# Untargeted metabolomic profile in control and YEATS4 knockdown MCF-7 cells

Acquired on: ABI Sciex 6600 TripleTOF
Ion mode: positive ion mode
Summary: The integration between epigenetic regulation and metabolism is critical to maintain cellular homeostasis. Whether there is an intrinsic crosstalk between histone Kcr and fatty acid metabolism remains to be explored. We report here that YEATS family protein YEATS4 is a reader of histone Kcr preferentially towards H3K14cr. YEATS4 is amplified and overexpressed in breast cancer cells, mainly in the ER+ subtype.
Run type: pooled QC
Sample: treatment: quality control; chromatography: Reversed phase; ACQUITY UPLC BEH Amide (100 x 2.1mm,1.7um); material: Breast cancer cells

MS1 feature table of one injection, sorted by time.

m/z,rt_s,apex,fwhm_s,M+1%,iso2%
208.177,286,2.0e3,17,-,-
329.195,286,1.6e3,4,-,-
60.082,286,1.6e3,5,-,-
203.511,287,1.2e4,5,-,-
146.057,287,7.8e3,6,-,-
124.028,287,6.9e3,9,-,-
371.330,287,3.0e3,19,31,-
214.962,287,2.2e3,7,-,-
537.193,287,1.6e3,2,-,-
219.151,287,1.6e3,12,-,-
243.179,287,1.2e4,3,18,-
141.070,287,1.1e4,3,-,-
215.146,287,4.1e3,2,-,-
430.175,287,1.6e3,3,-,-
231.105,288,6.0e3,2,-,-
229.165,288,4.9e3,5,-,-
306.138,288,3.0e3,3,-,-
169.103,288,1.7e3,14,-,-
569.355,288,1.6e3,2,-,-
170.069,289,1.2e4,8,12,-
373.224,289,8.8e3,3,18,-
130.090,289,4.4e3,3,-,-
122.075,289,3.6e3,8,-,-
354.252,289,2.5e3,13,-,-
131.087,289,8.1e3,3,-,-
303.081,289,3.1e3,6,-,-
634.394,289,2.4e3,4,34,-
322.202,289,1.7e3,4,-,-
450.174,290,3.8e3,4,30,-
335.104,290,3.5e3,7,-,-
285.123,290,2.1e3,6,-,-
68.051,291,1.2e4,8,-,-
406.142,291,1.0e4,3,27,-
499.227,291,8.5e3,3,26,-
326.626,291,5.5e3,3,-,-
192.583,291,5.2e3,3,18,-
198.068,291,4.5e3,5,18,-
291.074,291,4.4e3,3,-,-
537.178,291,4.3e3,3,37,18
329.115,291,4.0e3,3,21,-
